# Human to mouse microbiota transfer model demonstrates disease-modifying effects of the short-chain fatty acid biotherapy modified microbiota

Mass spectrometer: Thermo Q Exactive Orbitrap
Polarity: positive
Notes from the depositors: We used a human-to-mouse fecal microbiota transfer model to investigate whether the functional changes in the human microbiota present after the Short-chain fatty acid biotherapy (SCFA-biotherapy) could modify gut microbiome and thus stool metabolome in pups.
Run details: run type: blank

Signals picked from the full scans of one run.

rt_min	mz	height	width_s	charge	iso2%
5.41	615.404	8.4e5	45	-	-
5.43	162.077	5.2e5	84	-	-
5.48	168.124	8.2e5	49	-	-
6.23	244.202	5.0e5	13	-	-
6.30	195.123	5.0e6	6	1	-
6.30	152.129	9.1e5	11	-	-
6.30	212.150	6.7e5	6	-	-
6.30	340.882	5.9e5	164	-	-
6.31	114.092	2.1e7	10	1	-
6.35	318.901	5.9e5	173	-	-
6.35	296.919	5.0e5	174	-	-
6.38	274.911	9.1e5	170	-	-
7.41	103.087	1.2e6	13	-	-
7.41	119.082	1.1e6	16	-	-
7.41	277.200	6.2e5	74	-	-
7.41	85.076	5.0e5	14	-	-
7.41	122.072	5.0e5	19	-	-
7.48	400.245	7.6e5	67	-	-
7.49	383.218	6.2e5	60	-	-
7.51	102.092	7.7e5	25	1	-
7.51	101.071	6.8e5	15	-	-
7.51	313.176	4.8e5	31	-	-
7.52	239.128	7.4e5	65	-	-
7.52	103.956	5.1e5	13	-	-
7.54	144.983	7.1e6	20	1	49
7.54	195.123	1.4e6	19	-	-
7.54	155.082	5.5e5	55	-	-
7.54	88.076	5.4e5	24	-	-
7.55	276.196	3.4e6	73	-	-
7.60	149.024	2.2e6	13	-	-
7.60	331.756	1.2e6	9	-	-
7.60	340.328	1.0e6	10	-	-
7.60	227.153	1.0e6	7	-	-
7.60	163.076	7.8e5	62	-	-
7.60	246.134	7.3e5	5	-	-
7.60	172.134	5.8e5	42	-	-
7.60	227.213	5.4e5	7	-	-
7.62	168.123	1.4e6	5	-	-
7.62	233.915	1.3e6	7	-	-
7.62	249.158	1.2e6	6	-	-
